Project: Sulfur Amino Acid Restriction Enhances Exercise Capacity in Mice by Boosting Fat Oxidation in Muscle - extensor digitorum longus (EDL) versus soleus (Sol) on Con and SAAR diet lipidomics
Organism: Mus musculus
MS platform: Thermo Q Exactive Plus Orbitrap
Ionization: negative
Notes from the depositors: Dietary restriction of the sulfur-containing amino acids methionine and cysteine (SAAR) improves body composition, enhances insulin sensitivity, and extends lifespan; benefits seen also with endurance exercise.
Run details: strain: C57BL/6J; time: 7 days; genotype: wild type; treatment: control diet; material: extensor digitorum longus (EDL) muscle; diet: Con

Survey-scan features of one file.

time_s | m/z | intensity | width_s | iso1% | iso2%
786 | 753.673 | 1.8e5 | 6 | - | -
786 | 947.911 | 1.5e5 | 7 | - | -
786 | 767.651 | 1.4e5 | 4 | - | -
786 | 416.022 | 1.3e5 | 54 | - | -
787 | 709.647 | 1.2e6 | 8 | 47 | 15
787 | 821.533 | 8.9e5 | 8 | - | -
787 | 777.632 | 8.0e5 | 8 | 40 | 22
787 | 687.542 | 7.6e5 | 11 | 45 | -
787 | 861.752 | 4.0e5 | 10 | - | -
787 | 737.539 | 3.8e5 | 10 | 68 | 50
787 | 787.657 | 3.3e5 | 43 | - | -
787 | 426.060 | 2.9e5 | 7 | - | -
787 | 487.262 | 2.9e5 | 10 | - | -
787 | 747.568 | 2.6e5 | 6 | - | -
787 | 663.638 | 2.5e5 | 8 | - | -
787 | 760.912 | 2.5e5 | 10 | 49 | -
787 | 865.534 | 2.4e5 | 12 | - | -
787 | 803.654 | 2.3e5 | 11 | - | -
787 | 723.040 | 1.7e5 | 8 | - | -
787 | 776.622 | 1.7e5 | 43 | - | -
787 | 271.228 | 1.6e5 | 74 | - | -
787 | 255.197 | 1.3e5 | 78 | - | -
787 | 762.270 | 1.2e5 | 10 | - | -
787 | 767.687 | 1.2e5 | 18 | - | -
787 | 758.958 | 1.2e5 | 25 | - | -
787 | 975.816 | 1.2e5 | 6 | - | -
789 | 918.587 | 5.4e5 | 10 | 63 | -
789 | 732.295 | 4.6e5 | 8 | 28 | -
789 | 840.518 | 3.1e5 | 14 | 50 | -
789 | 606.554 | 2.4e5 | 25 | - | -
789 | 600.331 | 2.3e5 | 8 | - | -
789 | 621.583 | 2.2e5 | 18 | - | -
789 | 910.519 | 2.0e5 | 6 | - | -
789 | 653.573 | 1.8e5 | 12 | - | -
789 | 803.616 | 1.7e5 | 6 | - | -
789 | 633.583 | 1.4e5 | 14 | - | -
790 | 686.478 | 6.3e5 | 17 | 42 | -
790 | 908.518 | 4.4e5 | 8 | - | -
790 | 808.549 | 4.2e5 | 10 | 44 | -
790 | 551.541 | 4.1e5 | 12 | 41 | -
790 | 588.478 | 3.8e5 | 10 | 45 | -
790 | 424.063 | 3.1e5 | 8 | - | -
790 | 794.536 | 2.7e5 | 10 | 62 | -
790 | 612.273 | 2.5e5 | 8 | - | -
790 | 284.260 | 2.3e5 | 14 | - | -
790 | 567.282 | 1.5e5 | 6 | - | -
790 | 799.541 | 1.3e5 | 12 | - | -
791 | 975.944 | 9.9e5 | 8 | 55 | 22
791 | 787.621 | 8.4e5 | 11 | 44 | -
791 | 924.573 | 6.3e5 | 8 | 79 | -
791 | 825.631 | 5.1e5 | 19 | - | -
791 | 773.640 | 4.4e5 | 12 | 53 | -
791 | 519.478 | 4.2e5 | 14 | 44 | -
791 | 981.767 | 3.4e5 | 14 | 73 | -
791 | 648.249 | 2.3e5 | 7 | - | -
791 | 758.614 | 1.4e5 | 29 | - | -
791 | 818.610 | 1.4e5 | 11 | - | -
791 | 866.495 | 1.2e5 | 8 | - | -
793 | 750.306 | 7.6e5 | 10 | 33 | -
793 | 967.879 | 5.5e5 | 11 | 58 | -
793 | 639.443 | 5.5e5 | 10 | 49 | -
793 | 801.638 | 4.4e5 | 11 | 44 | -
793 | 920.560 | 3.9e5 | 19 | 51 | -
793 | 949.766 | 3.8e5 | 14 | 70 | 31
793 | 654.304 | 3.7e5 | 10 | - | -
793 | 807.632 | 3.0e5 | 12 | 48 | -
793 | 710.478 | 2.9e5 | 10 | - | -
793 | 772.630 | 2.9e5 | 11 | - | -
793 | 375.309 | 2.7e5 | 8 | - | -
793 | 991.937 | 2.5e5 | 10 | 73 | -
793 | 407.283 | 2.0e5 | 8 | - | -
793 | 567.535 | 2.0e5 | 10 | - | -
793 | 816.654 | 2.0e5 | 8 | 59 | -
793 | 740.526 | 1.8e5 | 19 | - | -
793 | 540.276 | 1.7e5 | 8 | - | -
793 | 645.581 | 1.5e5 | 7 | - | -
793 | 842.602 | 1.4e5 | 8 | - | -
794 | 683.607 | 6.9e5 | 11 | 62 | -
794 | 797.538 | 6.2e5 | 15 | 51 | -
794 | 771.627 | 3.0e5 | 11 | - | -
794 | 389.308 | 1.8e5 | 10 | - | -
794 | 747.266 | 1.7e5 | 11 | - | -
794 | 821.645 | 1.6e5 | 19 | - | -
794 | 473.363 | 1.3e5 | 8 | - | -
794 | 777.588 | 1.3e5 | 10 | - | -
794 | 855.683 | 1.3e5 | 15 | - | -
795 | 857.558 | 5.8e5 | 10 | 68 | -
795 | 939.849 | 2.3e5 | 17 | 91 | -
795 | 813.636 | 1.8e5 | 17 | - | -
795 | 865.670 | 1.3e5 | 12 | - | -
795 | 659.550 | 1.2e5 | 70 | - | -
797 | 846.548 | 1.1e6 | 10 | 50 | -
797 | 690.508 | 6.9e5 | 10 | 34 | -
797 | 479.374 | 6.3e5 | 10 | 38 | -
797 | 549.416 | 5.0e5 | 10 | 29 | -
797 | 750.533 | 4.9e5 | 18 | 45 | -
797 | 367.322 | 4.3e5 | 10 | 23 | -
797 | 763.884 | 2.6e5 | 8 | - | -
797 | 900.573 | 2.0e5 | 14 | - | -
797 | 489.301 | 1.8e5 | 8 | - | -
797 | 451.416 | 1.7e5 | 32 | - | -
797 | 720.212 | 1.7e5 | 11 | - | -
797 | 815.308 | 1.6e5 | 12 | - | -
797 | 928.552 | 1.2e5 | 6 | - | -
797 | 718.646 | 1.2e5 | 8 | - | -
798 | 740.499 | 7.3e5 | 10 | 35 | 39
798 | 896.562 | 6.7e5 | 15 | 54 | -
798 | 824.546 | 4.8e5 | 17 | 57 | -
798 | 800.545 | 4.0e5 | 21 | 63 | -
798 | 767.519 | 2.9e5 | 8 | - | -
798 | 772.491 | 2.8e5 | 10 | 45 | -
798 | 671.586 | 1.9e5 | 26 | - | -
798 | 659.512 | 1.8e5 | 7 | - | -
798 | 533.385 | 1.5e5 | 12 | - | -
800 | 493.263 | 6.1e5 | 10 | 41 | -
800 | 519.348 | 4.6e5 | 11 | 44 | -
800 | 790.516 | 4.5e5 | 17 | 49 | 37
800 | 425.364 | 3.1e5 | 11 | 32 | -
800 | 579.336 | 2.5e5 | 8 | - | -
800 | 670.574 | 2.3e5 | 8 | - | -
800 | 899.567 | 2.0e5 | 8 | - | -
800 | 693.603 | 2.0e5 | 36 | - | -
800 | 934.536 | 1.6e5 | 11 | - | -
800 | 512.375 | 1.5e5 | 6 | - | -
800 | 649.254 | 1.3e5 | 7 | - | -
801 | 968.579 | 1.0e6 | 14 | 58 | -
801 | 667.600 | 5.6e5 | 11 | 58 | -
801 | 643.556 | 2.4e5 | 11 | - | -
801 | 609.438 | 2.1e5 | 8 | - | -
801 | 932.562 | 1.8e5 | 11 | - | -
801 | 998.648 | 1.7e5 | 10 | - | -
801 | 393.374 | 1.5e5 | 24 | - | -
801 | 525.452 | 1.5e5 | 24 | - | -
801 | 647.598 | 1.2e5 | 12 | - | -
802 | 741.664 | 7.8e5 | 50 | - | -
802 | 842.497 | 6.8e5 | 10 | 58 | -
802 | 718.613 | 5.4e5 | 61 | - | -
802 | 547.509 | 3.9e5 | 15 | 43 | -
802 | 924.549 | 2.1e5 | 10 | 48 | -
802 | 793.628 | 1.9e5 | 32 | - | -
802 | 531.405 | 1.7e5 | 12 | - | -
802 | 241.145 | 1.2e5 | 17 | - | -
804 | 619.568 | 1.0e6 | 14 | 46 | -
804 | 611.412 | 3.7e5 | 14 | 53 | -
804 | 521.494 | 3.6e5 | 15 | 41 | -
804 | 799.550 | 1.3e5 | 10 | - | -
804 | 758.535 | 1.3e5 | 7 | - | -
805 | 749.534 | 9.2e5 | 10 | - | -
805 | 813.597 | 5.6e5 | 31 | - | -
805 | 565.556 | 3.3e5 | 11 | 41 | -
805 | 866.533 | 3.1e5 | 8 | 39 | -
805 | 775.619 | 2.9e5 | 49 | - | -
805 | 611.453 | 2.0e5 | 8 | - | -
805 | 585.503 | 1.6e5 | 11 | - | -
807 | 874.562 | 5.3e5 | 17 | 55 | -
807 | 535.437 | 3.2e5 | 10 | 37 | -
807 | 891.549 | 2.2e5 | 8 | - | -
807 | 721.643 | 1.8e5 | 19 | 72 | -
807 | 751.646 | 1.7e5 | 19 | 59 | -
808 | 922.577 | 3.5e5 | 14 | 43 | -
808 | 615.443 | 2.7e5 | 11 | - | -
808 | 890.432 | 1.7e5 | 8 | - | -
808 | 593.515 | 1.5e5 | 14 | - | -
809 | 914.586 | 9.1e5 | 17 | - | -
809 | 522.359 | 6.7e5 | 8 | 36 | -
809 | 677.610 | 4.3e5 | 18 | 51 | -
809 | 757.611 | 2.9e5 | 76 | - | -
809 | 916.603 | 2.8e5 | 10 | 58 | -
809 | 489.395 | 2.2e5 | 8 | - | -
809 | 789.635 | 2.1e5 | 14 | - | -
809 | 649.579 | 1.6e5 | 24 | - | -
811 | 414.374 | 3.6e5 | 10 | - | -
811 | 698.309 | 3.3e5 | 11 | 35 | -
811 | 395.244 | 2.2e5 | 15 | - | -
811 | 440.075 | 1.7e5 | 6 | - | -
811 | 503.266 | 1.7e5 | 10 | - | -
811 | 536.513 | 1.4e5 | 18 | - | -
811 | 769.647 | 1.4e5 | 15 | - | -
811 | 817.631 | 1.4e5 | 19 | - | -
811 | 601.427 | 1.3e5 | 11 | - | -
811 | 492.325 | 1.3e5 | 7 | - | -
811 | 739.407 | 1.2e5 | 10 | - | -
812 | 655.422 | 1.2e6 | 17 | 42 | -
812 | 220.147 | 9.9e5 | 14 | 13 | -
812 | 745.610 | 7.5e5 | 21 | - | -
812 | 662.477 | 7.1e5 | 10 | 40 | -
812 | 639.443 | 4.9e5 | 17 | - | -
812 | 449.254 | 4.3e5 | 10 | - | -
812 | 578.137 | 3.9e5 | 8 | 26 | 54
812 | 662.328 | 3.3e5 | 10 | 30 | -
812 | 438.078 | 2.8e5 | 8 | - | -
812 | 822.530 | 1.9e5 | 7 | - | -
812 | 750.306 | 1.6e5 | 7 | - | -
812 | 944.602 | 1.3e5 | 18 | - | -
812 | 445.369 | 1.2e5 | 29 | - | -
813 | 791.271 | 7.3e5 | 11 | 47 | 10
813 | 789.871 | 5.2e5 | 10 | 49 | -
813 | 593.551 | 5.0e5 | 11 | 44 | -
813 | 892.523 | 2.7e5 | 7 | 61 | -
813 | 786.302 | 2.1e5 | 6 | - | -
813 | 802.534 | 1.9e5 | 6 | - | -
813 | 633.583 | 1.6e5 | 19 | - | -
813 | 737.676 | 1.5e5 | 10 | - | -
813 | 579.499 | 1.2e5 | 56 | - | -
815 | 716.523 | 1.2e6 | 12 | 49 | 14
815 | 627.443 | 4.8e5 | 15 | 48 | -
815 | 793.534 | 4.6e5 | 17 | 69 | -
815 | 758.581 | 2.2e5 | 10 | - | -
815 | 784.549 | 1.4e5 | 8 | - | -
815 | 519.405 | 1.4e5 | 6 | - | -
816 | 453.395 | 2.2e5 | 11 | - | -
818 | 709.432 | 8.9e5 | 12 | 48 | 15
818 | 676.281 | 8.9e5 | 8 | 29 | 35
818 | 718.482 | 8.0e5 | 15 | 48 | -
818 | 703.299 | 7.5e5 | 10 | 34 | -
818 | 312.291 | 6.4e5 | 8 | 23 | -
818 | 383.353 | 3.9e5 | 18 | - | -
818 | 516.288 | 3.7e5 | 10 | - | -
818 | 640.304 | 3.3e5 | 10 | 34 | -
818 | 680.317 | 2.5e5 | 7 | - | -
818 | 733.602 | 2.1e5 | 11 | 65 | -
818 | 496.282 | 2.1e5 | 6 | - | -
818 | 579.394 | 1.9e5 | 37 | - | -
818 | 924.574 | 1.6e5 | 6 | - | -
818 | 886.608 | 1.5e5 | 7 | - | -
819 | 832.548 | 5.0e5 | 14 | 56 | -
819 | 649.614 | 4.3e5 | 15 | 53 | -
819 | 661.507 | 2.3e5 | 10 | 38 | -
819 | 476.276 | 2.2e5 | 8 | - | -
819 | 657.428 | 1.4e5 | 15 | - | -
819 | 813.516 | 1.2e5 | 17 | - | -
820 | 563.541 | 8.6e5 | 10 | 40 | -
820 | 757.647 | 5.8e5 | 11 | 51 | -
820 | 284.260 | 4.3e5 | 10 | - | -
820 | 707.620 | 3.0e5 | 19 | 59 | -
820 | 803.614 | 2.1e5 | 10 | 68 | 84
820 | 733.565 | 1.4e5 | 61 | - | -
820 | 751.695 | 1.4e5 | 6 | - | -
820 | 545.478 | 1.2e5 | 25 | - | -
820 | 886.503 | 1.2e5 | 6 | - | -
822 | 395.389 | 7.2e5 | 28 | 34 | -
822 | 785.789 | 4.6e5 | 15 | - | -
822 | 734.311 | 4.1e5 | 11 | 37 | -
822 | 439.379 | 4.0e5 | 7 | - | -
822 | 507.324 | 3.9e5 | 8 | 34 | -
822 | 898.579 | 3.9e5 | 17 | 40 | -
822 | 840.620 | 3.6e5 | 6 | - | -
822 | 880.606 | 3.1e5 | 7 | - | -
822 | 426.338 | 2.7e5 | 6 | - | -
822 | 467.447 | 1.9e5 | 28 | - | -
822 | 849.503 | 1.9e5 | 6 | - | -
822 | 598.505 | 1.3e5 | 8 | - | -
822 | 704.021 | 1.2e5 | 39 | - | -
822 | 519.442 | 1.2e5 | 6 | - | -
823 | 407.389 | 6.8e5 | 10 | 34 | -
823 | 915.595 | 5.3e5 | 7 | - | -
823 | 532.379 | 4.5e5 | 10 | 47 | -
823 | 814.600 | 2.2e5 | 12 | - | -
823 | 363.327 | 1.2e5 | 8 | - | -
825 | 715.494 | 5.4e5 | 8 | 48 | -
825 | 679.625 | 5.0e5 | 22 | - | -
825 | 680.629 | 3.6e5 | 12 | - | -
825 | 533.421 | 3.5e5 | 8 | 41 | -
825 | 952.583 | 2.6e5 | 15 | 48 | -
825 | 982.654 | 2.4e5 | 8 | 53 | -
825 | 326.270 | 2.3e5 | 6 | - | -
825 | 509.294 | 2.1e5 | 6 | - | -
825 | 559.437 | 2.1e5 | 8 | - | -
825 | 568.495 | 2.0e5 | 7 | - | -
826 | 577.448 | 1.2e6 | 10 | 39 | -
826 | 872.580 | 1.1e6 | 10 | 58 | -
826 | 787.214 | 6.1e5 | 10 | 51 | 14
826 | 842.533 | 5.7e5 | 7 | 47 | -
826 | 867.550 | 5.4e5 | 15 | - | -
826 | 785.824 | 4.4e5 | 6 | - | -
826 | 998.871 | 1.8e5 | 7 | - | -
826 | 446.327 | 1.5e5 | 6 | - | -
827 | 863.746 | 1.0e6 | 10 | - | -
827 | 522.358 | 8.6e5 | 8 | 33 | -
827 | 866.389 | 7.0e5 | 11 | - | -
827 | 768.497 | 5.6e5 | 15 | 50 | -
827 | 863.792 | 4.5e5 | 11 | - | -
827 | 908.557 | 3.3e5 | 8 | 63 | 43
827 | 971.626 | 2.5e5 | 11 | 94 | -
827 | 670.482 | 1.9e5 | 14 | 64 | -
827 | 894.585 | 1.6e5 | 8 | - | -
827 | 918.544 | 1.6e5 | 7 | - | -
827 | 547.509 | 1.4e5 | 19 | - | -
827 | 735.651 | 1.4e5 | 12 | - | -
827 | 694.483 | 1.3e5 | 8 | - | -
829 | 801.564 | 2.7e5 | 8 | - | -
829 | 699.601 | 2.2e5 | 7 | - | -
829 | 637.541 | 1.6e5 | 12 | - | -
829 | 763.682 | 1.4e5 | 8 | - | -
829 | 587.395 | 1.4e5 | 8 | - | -
829 | 848.582 | 1.3e5 | 7 | - | -
829 | 710.012 | 1.2e5 | 36 | - | -
830 | 715.599 | 1.1e6 | 8 | 50 | -
830 | 846.564 | 1.9e5 | 6 | 62 | -
830 | 822.565 | 1.7e5 | 14 | 74 | -
830 | 804.497 | 1.4e5 | 6 | - | -
830 | 880.569 | 1.3e5 | 8 | - | -
831 | 800.525 | 8.4e5 | 11 | 47 | -
831 | 802.563 | 8.1e5 | 12 | 62 | -
831 | 725.641 | 7.3e5 | 14 | - | -
831 | 762.635 | 4.6e5 | 36 | - | -
831 | 709.646 | 4.1e5 | 12 | - | -
831 | 607.566 | 4.0e5 | 15 | 53 | -
831 | 341.270 | 2.6e5 | 12 | - | -
831 | 659.597 | 1.9e5 | 7 | - | -
831 | 742.482 | 1.6e5 | 11 | - | -
831 | 292.025 | 1.6e5 | 11 | - | -
833 | 726.509 | 5.7e5 | 11 | - | -
833 | 841.356 | 4.4e5 | 14 | 49 | -
833 | 817.319 | 4.2e5 | 10 | 54 | -
833 | 955.847 | 2.7e5 | 12 | - | -
833 | 742.619 | 2.4e5 | 8 | - | -
833 | 676.986 | 1.2e5 | 33 | - | -
834 | 593.441 | 3.0e5 | 15 | - | -
834 | 535.400 | 1.7e5 | 11 | - | -
834 | 603.441 | 1.3e5 | 7 | - | -
836 | 693.639 | 3.3e5 | 11 | 67 | -
836 | 790.637 | 2.6e5 | 11 | - | -
836 | 692.324 | 2.5e5 | 10 | - | -
836 | 313.294 | 2.5e5 | 7 | - | -
836 | 683.596 | 2.5e5 | 17 | - | -
836 | 721.635 | 1.7e5 | 8 | - | -
837 | 902.592 | 9.4e5 | 10 | 54 | 13
837 | 720.496 | 7.7e5 | 8 | - | -
837 | 751.697 | 7.6e5 | 14 | 51 | 16
837 | 750.509 | 7.1e5 | 11 | 48 | -
837 | 425.364 | 6.8e5 | 8 | 30 | -
837 | 775.620 | 4.8e5 | 12 | 57 | -
837 | 922.578 | 4.8e5 | 10 | 59 | 43
837 | 983.875 | 4.6e5 | 11 | 61 | -
837 | 824.522 | 3.7e5 | 8 | - | -
837 | 773.639 | 3.6e5 | 12 | - | -
837 | 787.658 | 3.1e5 | 32 | - | -
837 | 793.538 | 2.9e5 | 7 | - | -
837 | 967.881 | 2.9e5 | 11 | - | -
837 | 939.851 | 2.7e5 | 11 | - | -
837 | 487.328 | 2.6e5 | 17 | - | -
837 | 727.512 | 2.5e5 | 10 | - | -
837 | 937.606 | 2.5e5 | 7 | - | -
837 | 710.650 | 2.5e5 | 11 | - | -
837 | 791.413 | 2.4e5 | 4 | - | -
837 | 437.342 | 2.4e5 | 11 | - | -
837 | 956.845 | 2.4e5 | 4 | - | -
837 | 439.358 | 2.3e5 | 8 | - | -
837 | 365.267 | 2.3e5 | 6 | - | -
837 | 701.584 | 2.2e5 | 12 | - | -
837 | 449.254 | 2.1e5 | 8 | - | -
837 | 819.549 | 2.0e5 | 14 | 75 | -
837 | 465.307 | 2.0e5 | 14 | - | -
837 | 896.539 | 2.0e5 | 7 | - | -
837 | 242.176 | 1.9e5 | 8 | - | -
837 | 234.976 | 1.8e5 | 8 | - | -
838 | 489.376 | 1.2e6 | 4 | - | -
838 | 696.498 | 1.1e6 | 7 | 47 | -
838 | 824.560 | 1.0e6 | 8 | 41 | 79
838 | 489.356 | 8.4e5 | 6 | - | -
838 | 503.371 | 8.2e5 | 6 | - | -
838 | 533.385 | 7.3e5 | 8 | - | -
838 | 665.610 | 6.9e5 | 7 | 40 | -
838 | 806.534 | 6.6e5 | 7 | 54 | -
838 | 513.489 | 4.9e5 | 10 | - | -
838 | 435.203 | 4.9e5 | 8 | - | -
838 | 874.593 | 4.0e5 | 7 | 58 | -
838 | 700.920 | 3.8e5 | 11 | - | -
838 | 752.274 | 3.8e5 | 11 | - | -
838 | 912.555 | 3.7e5 | 7 | 62 | -
838 | 421.405 | 3.7e5 | 8 | - | -
838 | 787.621 | 3.7e5 | 7 | - | -
838 | 647.597 | 3.7e5 | 18 | 37 | -
838 | 594.510 | 3.7e5 | 11 | - | -
838 | 699.746 | 3.2e5 | 10 | - | -
838 | 407.389 | 3.0e5 | 8 | - | -
838 | 754.665 | 3.0e5 | 8 | - | -
838 | 728.650 | 2.9e5 | 7 | - | -
838 | 663.629 | 2.5e5 | 12 | - | -
838 | 777.632 | 2.4e5 | 7 | - | -
838 | 456.087 | 2.4e5 | 7 | - | -
838 | 502.375 | 2.4e5 | 6 | - | -
838 | 719.653 | 2.3e5 | 12 | 53 | -
838 | 341.109 | 2.2e5 | 10 | - | -
838 | 619.568 | 2.2e5 | 8 | - | -
838 | 691.628 | 2.2e5 | 8 | - | -
838 | 844.550 | 2.2e5 | 11 | - | -
838 | 677.612 | 2.2e5 | 11 | - | -
838 | 285.207 | 2.0e5 | 7 | - | -
838 | 676.493 | 1.9e5 | 6 | - | -
838 | 215.092 | 1.9e5 | 8 | - | -
838 | 453.395 | 1.8e5 | 7 | - | -
838 | 465.431 | 1.8e5 | 14 | - | -
838 | 481.463 | 1.7e5 | 6 | - | -
838 | 299.202 | 1.7e5 | 30 | - | -
838 | 495.442 | 1.7e5 | 6 | - | -
838 | 692.561 | 1.7e5 | 6 | - | -
838 | 703.623 | 1.6e5 | 11 | - | -
838 | 675.629 | 1.6e5 | 11 | - | -
